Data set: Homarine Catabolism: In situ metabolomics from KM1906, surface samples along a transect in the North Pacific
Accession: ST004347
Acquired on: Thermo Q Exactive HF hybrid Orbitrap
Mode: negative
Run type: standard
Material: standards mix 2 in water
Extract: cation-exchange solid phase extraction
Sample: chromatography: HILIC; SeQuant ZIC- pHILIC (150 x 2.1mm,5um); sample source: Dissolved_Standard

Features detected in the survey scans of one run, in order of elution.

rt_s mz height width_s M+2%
1145 299.259 5.5e4 13 -
1146 113.023 6.2e4 34 -
1146 205.867 5.3e4 10 -
1147 212.132 1.4e5 50 -
1148 199.007 6.0e4 17 -
1149 141.000 2.2e5 78 -
1149 226.875 1.6e5 24 -
1149 212.017 1.4e5 178 -
1149 138.943 8.7e4 36 -
1149 318.848 7.9e4 15 -
1149 196.976 7.5e4 4 -
1149 151.039 7.1e4 57 -
1149 118.998 5.9e4 51 -
1150 123.901 1.7e5 59 -
1150 149.008 6.8e4 8 -
1150 112.998 6.8e4 24 -
1150 125.899 6.4e4 43 -
1151 398.873 7.5e4 78 -
1151 113.060 6.2e4 24 -
1151 135.044 5.4e4 9 -
1152 99.008 8.1e4 41 -
1152 102.063 7.4e4 13 -
1152 313.811 6.2e4 8 -
1153 115.039 2.1e5 190 -
1153 212.876 1.0e5 102 -
1153 211.912 7.4e4 4 -
1153 189.040 7.0e4 19 -
1154 276.932 9.1e4 6 -
1154 414.846 6.2e4 15 -
1154 408.900 5.3e4 6 -
1155 61.017 9.4e4 14 -
1155 372.971 7.9e4 22 -
1155 221.009 6.2e4 17 -
1155 239.871 5.9e4 9 -
1155 141.091 5.4e4 13 -
1156 144.975 5.7e4 14 -
1156 138.987 5.5e4 7 -
1157 99.044 8.5e4 114 -
1157 110.024 7.2e4 17 -
1157 100.039 6.2e4 17 -
1157 118.998 5.9e4 42 -
1157 131.035 4.1e5 15 -
1157 122.035 4.1e5 6 -
1157 105.045 3.0e5 6 -
1157 90.009 2.0e5 6 -
1157 144.056 1.7e5 4 -
1157 198.078 1.2e5 16 -
1157 164.046 1.1e5 17 -
1157 178.062 9.0e4 16 -
1158 226.875 1.3e5 40 -
1158 318.848 7.9e4 16 -
1158 314.887 6.1e4 9 -
1158 294.904 5.9e4 9 -
1160 136.051 3.7e5 6 -
1160 82.029 3.0e5 6 -
1160 95.024 2.2e5 7 -
1160 227.033 9.2e4 19 -
1160 108.056 8.5e4 16 -
1160 138.030 7.4e4 16 -
1160 160.062 5.6e4 15 -
1160 163.024 5.6e4 15 -
1161 190.073 1.4e5 16 -
1161 472.952 9.1e4 43 -
1161 139.050 9.0e4 16 -
1161 396.866 7.4e4 19 -
1161 67.029 7.0e4 13 -
1161 299.259 6.7e4 18 -
1162 172.062 1.1e5 17 -
1162 215.165 9.3e4 11 -
1162 89.013 6.2e4 14 -
1162 88.003 5.3e4 10 -
1163 191.093 6.6e4 13 -
1164 90.009 2.0e5 5 -
1164 147.067 1.9e5 17 -
1164 201.078 1.4e5 6 -
1164 407.902 1.1e5 18 -
1164 205.072 8.6e4 10 -
1164 96.056 8.4e4 17 -
1164 176.082 7.2e4 7 -
1164 398.873 7.1e4 20 -
1164 174.067 6.8e4 6 -
1164 108.039 6.7e4 15 -
1166 294.904 7.7e4 5 -
1166 474.842 5.4e4 14 -
1167 66.009 2.8e5 7 -
1167 159.067 2.6e5 17 -
1167 107.043 2.6e5 17 -
1167 124.051 2.1e5 17 -
1167 149.046 1.5e5 17 -
1167 146.035 1.2e5 16 -
1167 113.035 1.1e5 12 -
1167 152.046 1.0e5 14 -
1167 150.030 8.6e4 13 -
1167 69.008 8.1e4 9 -
1167 184.062 8.0e4 17 -
1167 99.008 7.2e4 10 -
1167 200.094 6.5e4 11 -
1167 203.056 5.7e4 9 -
1167 151.062 5.3e4 5 -
1168 61.001 2.4e5 14 -
1168 143.915 5.6e4 14 -
1168 107.024 2.0e5 17 -
1168 111.055 1.2e5 17 -
1168 134.071 8.9e4 14 -
1168 123.019 8.0e4 14 -
1168 127.050 7.7e4 9 -
1168 116.034 6.9e4 15 -
1168 257.212 6.6e4 15 -
1168 165.077 6.4e4 10 -
1168 94.004 6.3e4 6 -
1169 118.941 8.3e4 14 -
1169 95.975 7.7e4 25 -
1170 146.024 8.1e4 56 -
1170 315.808 7.2e4 11 -
1170 370.869 6.9e4 7 -
1171 166.061 1.0e5 15 -
1171 164.082 7.0e4 20 -
1171 229.181 5.9e4 30 -
1172 214.080 3.8e5 23 -
1172 201.113 6.5e4 9 -
1173 212.132 1.1e5 62 -
1173 227.031 8.3e4 6 -
1173 148.112 8.1e4 65 -
1173 339.904 6.4e4 12 -
1173 388.832 5.9e4 5 -
1173 283.630 5.9e4 13 -
1173 458.840 5.3e4 20 -
1174 174.961 7.8e4 89 -
1174 239.871 6.3e4 26 -
1174 209.975 6.1e4 19 -
1174 237.124 5.9e4 13 -
1175 306.857 6.4e4 11 -
1176 61.001 3.0e5 23 -
1176 271.228 9.6e4 87 -
1176 436.858 7.0e4 15 -
1176 221.009 5.6e4 13 -
1176 162.893 5.6e4 21 -
1177 165.040 8.1e4 26 -
1177 201.149 6.5e4 13 -
1178 111.019 1.7e5 9 -
1178 104.024 9.2e4 6 -
1178 160.062 6.4e4 6 -
1178 128.034 6.2e4 36 -
1178 210.078 5.5e4 14 -
1179 372.971 7.2e4 7 -
1179 199.007 7.0e4 25 -
1179 112.998 5.6e4 7 -
1179 118.926 5.6e4 5 -
1180 236.870 6.8e4 23 -
1180 130.094 6.7e4 37 -
1180 175.097 6.2e4 9 -
1180 408.900 5.2e4 8 -
1180 96.976 4.1e5 6 -
1180 95.975 8.4e4 13 -
1181 65.013 4.0e5 7 -
1181 150.066 3.4e5 9 -
1181 66.009 3.3e5 7 -
1181 81.045 2.8e5 20 -
1181 124.051 2.5e5 6 -
1181 65.997 2.2e5 8 -
1181 111.055 1.5e5 4 -
1181 97.040 1.5e5 24 -
1181 99.019 1.3e5 7 -
1181 84.019 9.2e4 44 -
1181 125.899 6.9e4 25 -
1181 191.093 6.5e4 35 -
1182 105.045 4.2e5 18 -
1182 107.024 4.0e5 5 -
1182 157.051 3.6e5 8 -
1182 133.051 3.2e5 8 -
1182 159.067 3.1e5 18 -
1182 147.067 3.0e5 5 -
1182 162.067 2.7e5 5 -
1182 108.019 2.6e5 6 -
1182 121.040 2.6e5 6 -
1182 160.051 2.3e5 10 -
1182 177.078 2.3e5 5 -
1182 138.066 2.2e5 12 -
1182 202.073 2.0e5 8 -
1182 137.035 1.9e5 10 -
1182 172.062 1.8e5 7 -
1182 150.030 1.8e5 7 -
1182 166.061 1.8e5 9 -
1182 133.040 1.8e5 7 -
1182 119.024 1.6e5 26 -
1182 190.073 1.5e5 16 -
1182 94.029 1.5e5 10 -
1182 116.024 1.4e5 7 -
1182 140.046 1.3e5 9 -
1182 216.089 1.3e5 7 -
1182 135.055 1.2e5 13 -
1182 205.072 1.2e5 24 -
1182 120.019 1.2e5 28 -
1182 178.061 1.1e5 9 -
1182 174.067 1.1e5 8 -
1182 184.062 1.0e5 19 -
1182 161.082 9.8e4 7 -
1182 203.056 9.7e4 21 -
1182 98.035 8.8e4 17 -
1182 119.060 8.3e4 17 -
1182 188.057 8.0e4 13 -
1182 112.039 5.9e4 5 -
1182 370.869 5.8e4 7 -
1182 132.019 5.8e4 15 -
1183 257.212 7.6e4 9 -
1183 194.868 5.7e4 18 -
1184 116.079 5.9e4 8 -
1184 314.858 5.8e4 6 -
1185 380.863 6.7e4 26 -
1185 185.118 6.3e4 9 -
1186 227.031 1.0e5 30 -
1186 164.951 6.3e4 30 -
1186 306.857 6.0e4 10 -
1187 313.931 8.3e4 50 -
1187 294.904 7.0e4 34 -
1188 318.848 7.1e4 40 -
1188 99.008 6.2e4 23 -
1189 89.013 8.5e4 12 -
1189 339.904 6.4e4 9 -
1189 311.902 6.2e4 29 -
1190 198.078 1.3e5 18 -
1191 212.958 8.0e4 50 -
1191 214.080 3.8e5 18 -
1192 396.866 9.2e4 28 -
1192 200.173 6.2e4 9 -
1193 61.001 2.3e5 6 -
1193 407.902 9.8e4 24 -
1193 390.833 7.9e4 15 -
1193 257.925 6.7e4 29 -
1193 132.029 5.6e4 11 -
1194 201.149 8.7e4 39 -
1194 112.039 8.6e4 17 -
1194 159.030 6.9e4 13 -
1194 311.169 6.8e4 46 -
1194 217.072 5.5e4 10 -
1196 61.017 1.1e5 25 -
1197 164.046 1.6e5 31 -
1197 108.056 9.0e4 18 -
1197 200.094 8.8e4 18 -
1197 200.057 7.4e4 8 -
1197 184.967 6.6e4 10 -
1198 134.035 3.9e5 8 -
1198 130.040 2.9e5 7 -
1198 186.078 1.7e5 8 -
1198 152.046 1.3e5 6 -
1198 146.035 1.2e5 9 -
1198 72.008 8.7e4 13 -
1198 193.073 8.6e4 17 -
1198 458.840 6.8e4 6 -
1198 293.176 5.8e4 9 -
1198 199.097 5.8e4 23 -
1198 113.023 5.4e4 15 -
1199 226.875 9.9e4 8 -
1199 110.024 7.5e4 37 -
1199 112.998 5.9e4 16 -
1199 309.856 5.6e4 21 -
1200 146.072 1.3e5 18 -
1201 118.040 3.2e5 8 -
1201 133.051 2.7e5 8 -
1201 65.997 2.7e5 6 -
1201 125.035 2.3e5 10 -
1201 187.062 1.8e5 9 -
1201 173.046 1.5e5 8 -
1201 113.035 1.4e5 16 -
1201 139.050 1.1e5 26 -
1201 179.057 9.2e4 12 -
1201 96.056 8.2e4 36 -
1201 94.004 7.2e4 14 -
1201 142.040 6.9e4 5 -
1201 135.030 6.9e4 16 -
1201 228.089 6.8e4 6 -
1202 121.051 3.5e5 12 -
1202 90.009 2.1e5 9 -
1202 158.046 6.4e4 6 -
1202 174.067 5.5e4 8 -
1203 210.078 8.0e4 11 -
1203 108.039 7.2e4 44 -
1203 285.244 5.8e4 10 -
1203 88.003 5.5e4 19 -
1204 189.113 6.5e4 23 -
1204 61.036 5.6e4 20 -
1205 61.001 2.3e5 6 -
1205 98.035 1.1e5 14 -
1205 236.870 7.3e4 12 -
1205 135.035 5.6e4 18 -
1205 215.083 5.5e4 6 -
1205 155.107 5.5e4 9 -
1206 113.023 5.7e4 12 -
1208 227.026 9.8e4 23 -
1208 100.003 5.3e4 15 -
1208 299.259 5.2e4 7 -
1209 160.062 7.5e4 18 -
1209 164.035 6.1e4 13 -
1209 217.072 5.5e4 6 -
1210 100.039 8.1e4 25 -
1210 99.008 5.2e4 9 -
1211 108.056 8.4e4 23 -
1211 89.013 5.8e4 16 -
1212 239.872 8.7e4 14 -
1212 436.858 7.1e4 14 -
1213 118.941 9.2e4 54 -
1213 339.904 7.8e4 33 -
1213 315.808 5.7e4 11 -
1213 290.903 5.6e4 11 -
1214 116.933 2.8e5 19 -
1214 203.869 7.1e4 13 -
1214 175.097 5.6e4 12 -
1214 380.863 5.5e4 4 -
1215 226.875 1.1e5 22 -
1215 158.016 7.9e4 19 -
1215 172.142 5.6e4 6 -
1215 293.177 5.5e4 8 -
1215 189.040 5.2e4 11 -
1215 123.901 1.8e5 27 -
1215 116.079 8.3e4 28 -
1215 396.866 8.3e4 15 -
1216 61.001 2.2e5 6 -
1216 311.902 8.6e4 13 -
1216 113.060 5.9e4 30 -
1217 229.181 7.0e4 16 -
1217 194.868 6.8e4 15 -
1218 125.899 8.5e4 66 -
1218 129.030 5.7e4 25 -
1218 372.971 5.3e4 8 -
1219 67.029 1.2e5 54 -
1219 314.886 9.1e4 60 -
1219 133.059 7.4e4 12 -
1219 217.072 5.7e4 16 -
1219 151.039 5.6e4 24 -
1220 86.024 2.5e5 57 -
1220 134.071 1.1e5 54 -
1220 254.919 5.6e4 11 -
1221 128.034 8.0e4 12 -
1221 458.841 6.1e4 7 -
1222 66.009 2.5e5 11 -
1222 72.008 8.6e4 34 -
1222 120.019 7.8e4 20 -
1222 274.881 7.2e4 7 -
1223 96.976 4.1e5 5 -
1223 61.017 6.8e4 14 -
1223 239.872 6.5e4 18 -
1223 189.040 6.1e4 9 -
1223 164.035 5.6e4 11 -
1224 74.990 6.8e4 6 -
1224 130.094 5.2e4 20 -
1225 94.004 1.2e5 12 -
1225 138.030 1.2e5 11 -
1225 165.077 8.7e4 29 -
1225 116.034 7.7e4 69 -
1225 104.024 7.5e4 12 -
1225 200.094 6.2e4 13 -
1225 100.003 5.6e4 11 -
1226 88.003 7.9e4 12 -
1226 184.967 6.0e4 25 -
1227 320.896 1.1e5 28 -
1227 123.019 1.0e5 23 -
1227 159.102 9.1e4 69 -
1227 119.060 7.5e4 12 -
1227 151.051 7.2e4 5 -
1227 164.082 6.1e4 19 -
1227 113.023 5.4e4 15 -
1228 118.998 6.0e4 31 -
1228 99.019 1.5e5 8 -
1228 100.039 9.8e4 19 -
1228 473.283 8.3e4 71 -
1228 191.093 6.4e4 5 -
1228 135.067 5.2e4 7 -
1229 162.067 2.3e5 9 -
1229 139.050 8.2e4 23 -
1229 179.057 7.5e4 6 -
1230 224.930 8.7e4 63 -
1230 274.881 6.7e4 25 -
1231 199.007 6.8e4 29 -
1231 169.123 5.6e4 18 -
1232 96.976 4.1e5 5 -
1234 143.070 1.3e5 35 -
1234 227.022 8.2e4 21 -
1235 257.925 8.1e4 8 -
1235 211.912 7.3e4 13 -
1235 217.072 6.4e4 9 -
1235 175.097 5.2e4 20 -
1236 61.017 1.3e5 10 -
1236 227.026 8.3e4 34 -
1236 161.082 5.7e4 8 -
1237 99.044 8.7e4 87 -
1239 82.029 4.3e5 6 -
1239 65.013 4.0e5 8 -
1239 95.024 3.3e5 5 -
1239 81.045 3.2e5 9 -
1239 130.040 3.0e5 6 -
1239 66.009 2.9e5 5 -
1239 98.024 2.8e5 30 -
1239 124.051 2.6e5 6 -
1239 82.040 2.4e5 8 -
1239 65.997 2.2e5 5 -
1239 137.035 2.1e5 8 -
1239 138.066 1.8e5 10 -
1239 97.040 1.7e5 10 -
1239 140.046 1.3e5 6 -
1239 84.019 1.3e5 5 -
